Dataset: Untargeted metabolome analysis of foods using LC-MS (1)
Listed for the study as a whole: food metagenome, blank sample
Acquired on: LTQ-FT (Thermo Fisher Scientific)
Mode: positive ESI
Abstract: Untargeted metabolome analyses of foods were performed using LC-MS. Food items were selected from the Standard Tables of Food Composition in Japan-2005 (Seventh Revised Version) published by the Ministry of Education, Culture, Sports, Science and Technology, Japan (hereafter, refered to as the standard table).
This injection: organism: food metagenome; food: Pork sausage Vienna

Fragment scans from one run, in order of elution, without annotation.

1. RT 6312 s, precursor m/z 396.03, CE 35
    [275.9976,100]
    [335.9865,54]
    [305.9047,52]
    [233.9876,45]
    [377.8621,32]
    [338.0559,24]
    [337.0458,17]
    [355.8325,14]
    [215.8495,13]
    [375.0838,12]
    [367.9191,11]
    [366.4298,10]
    [283.9708,9]
    [301.8497,6]
    [381.0468,5]
    [355.1110,5]
    [294.0392,5]
    [318.0092,5]
    [277.0860,4]
    [259.8137,4]
    [214.8015,4]
    [359.6987,4]
    [224.0054,3]
    [373.6972,3]

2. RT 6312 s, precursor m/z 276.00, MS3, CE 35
    [199.9963,100]
    [215.9956,81]
    [210.0314,70]
    [257.8805,64]
    [181.9149,59]
    [173.8936,58]
    [227.9948,51]
    [197.8911,40]
    [203.7526,37]
    [239.9378,24]
    [169.9251,24]
    [216.8089,23]
    [246.0357,14]
    [186.0639,9]
    [188.0417,9]
    [199.1396,7]
    [131.9947,7]
    [151.9730,5]
    [155.7008,5]
    [141.7995,4]
    [196.0106,3]

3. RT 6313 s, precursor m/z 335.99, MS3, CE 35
    [275.9811,100]
    [277.1720,15]
    [233.9065,11]
    [308.6184,7]
    [224.0663,4]
    [204.0203,4]
    [277.9429,4]
    [318.0457,4]
    [294.3516,4]
    [244.0401,3]
    [279.8401,3]

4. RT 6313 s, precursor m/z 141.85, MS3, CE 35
    [97.7887,100]
    [113.8846,4]

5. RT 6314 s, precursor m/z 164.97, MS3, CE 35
    [146.9780,100]
    [128.8855,8]
    [92.8633,6]

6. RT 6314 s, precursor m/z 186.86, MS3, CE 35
    [145.9268,100]
    [142.8680,48]
    [124.8623,34]
    [114.8522,25]
    [96.9165,14]
    [168.9910,5]
    [151.2203,4]
    [172.0474,3]
    [163.9708,3]
    [141.8538,3]

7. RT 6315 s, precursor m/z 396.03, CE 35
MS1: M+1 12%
    [275.9857,100]
    [335.9781,75]
    [233.9887,62]
    [378.0552,46]
    [305.9381,26]
    [337.8992,20]
    [336.9558,16]
    [354.8303,15]
    [355.7972,14]
    [215.9857,13]
    [375.1027,12]
    [294.1106,10]
    [319.3142,8]
    [354.0166,7]
    [367.9149,6]
    [277.0422,6]
    [360.0429,5]
    [387.2169,5]
    [289.9065,4]
    [306.9374,4]
    [319.9362,4]
    [352.1053,3]
    [347.8536,3]
    [308.3153,3]

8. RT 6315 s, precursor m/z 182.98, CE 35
    [141.8468,100]

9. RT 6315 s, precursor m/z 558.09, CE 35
    [439.0817,100]
    [396.1201,71]
    [437.9764,32]
    [499.1680,27]
    [539.4732,27]
    [516.7777,20]
    [540.1819,18]
    [378.1866,10]
    [498.5019,9]
    [497.5637,8]
    [544.0083,6]
    [467.9825,6]
    [530.6316,6]
    [469.0799,6]
    [476.2206,5]
    [546.0388,5]
    [276.0562,4]
    [445.4094,4]
    [522.0215,3]
    [420.1731,3]
    [517.6268,3]

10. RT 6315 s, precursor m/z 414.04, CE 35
    [294.0621,100]
    [372.9787,75]
    [395.1877,57]
    [393.0803,49]
    [396.1043,30]
    [372.1568,29]
    [339.7350,26]
    [383.7586,20]
    [301.1529,19]
    [384.4190,17]
    [378.1029,14]
    [404.4887,13]
    [373.8174,12]
    [357.8626,11]
    [323.9737,11]
    [189.0697,10]
    [393.8021,10]
    [368.7359,10]
    [370.7242,8]
    [401.2506,8]
    [390.6901,7]
    [354.2667,6]
    [366.6789,5]
    [317.8526,5]
    [326.2314,4]
    [341.8705,4]
    [336.1548,3]
    [396.8358,3]

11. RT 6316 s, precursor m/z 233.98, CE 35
    [215.9890,100]
    [173.9997,9]
    [203.9106,8]
    [185.9251,6]

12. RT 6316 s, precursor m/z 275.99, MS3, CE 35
    [203.9303,100]
    [198.0164,90]
    [215.8541,74]
    [182.0129,64]
    [258.0655,55]
    [239.9729,47]
    [199.8739,44]
    [209.8138,43]
    [173.8983,38]
    [228.0768,34]
    [257.3660,25]
    [186.0854,10]
    [170.1006,9]
    [217.8146,9]
    [141.8303,9]
    [228.9386,7]
    [217.0753,6]
    [202.1506,4]
    [191.6562,4]
    [229.8730,4]
    [246.1333,4]
    [126.9424,3]

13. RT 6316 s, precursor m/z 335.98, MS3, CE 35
    [276.0941,100]
    [233.9954,20]
    [252.3097,6]
    [258.0434,5]
    [254.9401,5]
    [299.9452,5]
    [236.1777,4]
    [288.9652,3]
    [238.0623,3]

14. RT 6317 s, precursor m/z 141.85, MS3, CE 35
    [97.7901,100]
    [113.9460,4]

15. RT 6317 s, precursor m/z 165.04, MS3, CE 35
    [146.8382,100]
    [59.7651,73]
    [128.7746,72]

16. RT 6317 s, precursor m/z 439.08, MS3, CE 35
    [379.0132,100]
    [276.8355,18]
    [360.9755,18]
    [319.1050,17]
    [216.8094,8]
    [300.6754,8]
    [348.8211,6]
    [395.4621,5]

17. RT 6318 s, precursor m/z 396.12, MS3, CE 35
    [276.0040,100]
    [233.9534,91]
    [378.0714,75]
    [336.0356,69]
    [215.8599,38]
    [337.0618,36]
    [277.1263,33]
    [284.1711,31]
    [338.0772,24]
    [257.3386,16]
    [306.1034,15]
    [294.1750,14]
    [198.0289,13]
    [307.6802,13]
    [260.8719,12]
    [319.4997,10]
    [270.2123,9]
    [203.9740,7]
    [258.0028,5]
    [318.1456,4]
    [274.3546,3]
    [211.9056,3]

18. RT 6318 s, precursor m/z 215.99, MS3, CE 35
    [198.0070,100]
    [186.7197,69]
    [169.8637,48]
    [187.7234,25]
    [157.8727,17]
    [168.8242,14]
    [143.9582,10]
    [141.9067,10]
    [146.1180,7]
    [139.8273,7]
    [156.8782,5]

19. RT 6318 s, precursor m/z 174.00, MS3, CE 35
    [144.8693,100]
    [127.9028,84]
    [155.9612,53]
    [126.9906,22]
    [173.9977,18]
    [113.7843,11]
    [145.6876,11]

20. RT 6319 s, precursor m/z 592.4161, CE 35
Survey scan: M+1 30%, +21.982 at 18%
    [336.2070,100]
    [334.1375,12]
    [335.3271,10]
    [238.0382,5]
    [252.1986,5]
    [573.9662,3]
    [332.2700,3]

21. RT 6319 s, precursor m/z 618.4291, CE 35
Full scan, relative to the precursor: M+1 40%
    [336.1771,100]
    [334.3326,12]
    [252.0361,7]
    [600.1309,6]
    [576.6164,5]
    [608.9218,4]
    [577.6744,4]
    [597.1779,4]
    [598.0344,4]
    [294.3271,3]
    [238.0694,3]

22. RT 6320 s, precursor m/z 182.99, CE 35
    [141.8136,100]

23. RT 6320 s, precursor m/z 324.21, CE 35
    [268.0980,100]
    [212.1011,4]

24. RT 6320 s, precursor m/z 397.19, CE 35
    [356.0101,100]
    [310.1410,54]
    [373.8737,23]
    [336.8734,11]
    [378.8497,8]
    [387.8673,6]
    [339.0628,6]
    [374.9326,5]
    [295.1314,4]
    [360.1025,3]

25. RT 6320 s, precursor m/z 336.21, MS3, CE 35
    [252.1172,100]
    [238.1656,62]
    [266.1244,45]
    [211.9966,41]
    [294.1106,35]
    [330.2942,31]
    [280.1308,28]
    [223.9326,28]
    [226.1111,24]
    [283.7456,21]
    [278.1403,16]
    [318.0493,16]
    [210.0976,13]
    [240.1029,13]
    [197.9268,13]
    [279.1310,12]
    [276.0695,11]
    [188.0982,8]
    [255.9343,8]
    [183.9375,8]
    [303.2810,8]
    [155.9348,8]
    [175.8538,7]
    [206.0663,7]
    [307.2908,7]
    [254.1343,7]
    [328.1514,6]
    [308.2567,6]

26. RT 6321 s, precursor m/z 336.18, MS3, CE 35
    [252.1650,100]
    [238.1520,77]
    [226.1251,44]
    [266.0198,41]
    [198.1289,31]
    [224.0675,27]
    [279.3321,24]
    [306.2382,19]
    [264.0523,18]
    [280.2592,17]
    [307.3938,14]
    [281.1853,13]
    [277.0245,12]
    [176.0996,12]
    [218.1796,11]
    [328.1790,11]
    [170.0501,10]
    [211.9499,8]
    [292.8453,8]
    [305.2551,8]
    [220.3264,7]
    [195.9825,7]
    [316.0080,6]
    [239.7323,6]
    [293.9123,6]
    [292.1301,6]
    [95.9952,5]
    [255.9778,5]

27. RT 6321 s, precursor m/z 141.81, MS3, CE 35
    [97.8213,100]
    [113.8215,6]

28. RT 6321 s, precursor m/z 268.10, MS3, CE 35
    [212.1047,100]
    [252.1690,9]

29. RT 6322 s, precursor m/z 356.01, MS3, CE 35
    [310.0561,100]
    [315.1935,5]
    [138.3535,4]
    [267.7872,4]
    [183.9818,4]

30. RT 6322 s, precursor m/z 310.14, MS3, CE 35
    [268.1852,100]
    [184.0124,89]
    [169.9353,84]
    [240.1229,58]
    [225.8746,50]
    [254.2521,45]
    [155.9223,30]
    [198.0245,23]
    [212.2155,20]
    [292.1621,18]
    [266.1688,14]
    [279.6500,12]
    [127.8988,11]
    [304.4145,10]
    [114.0144,9]
    [167.8853,8]
    [187.8546,7]
    [251.9808,6]
    [265.2666,6]
    [237.3711,6]
    [224.1347,4]
    [134.0032,3]
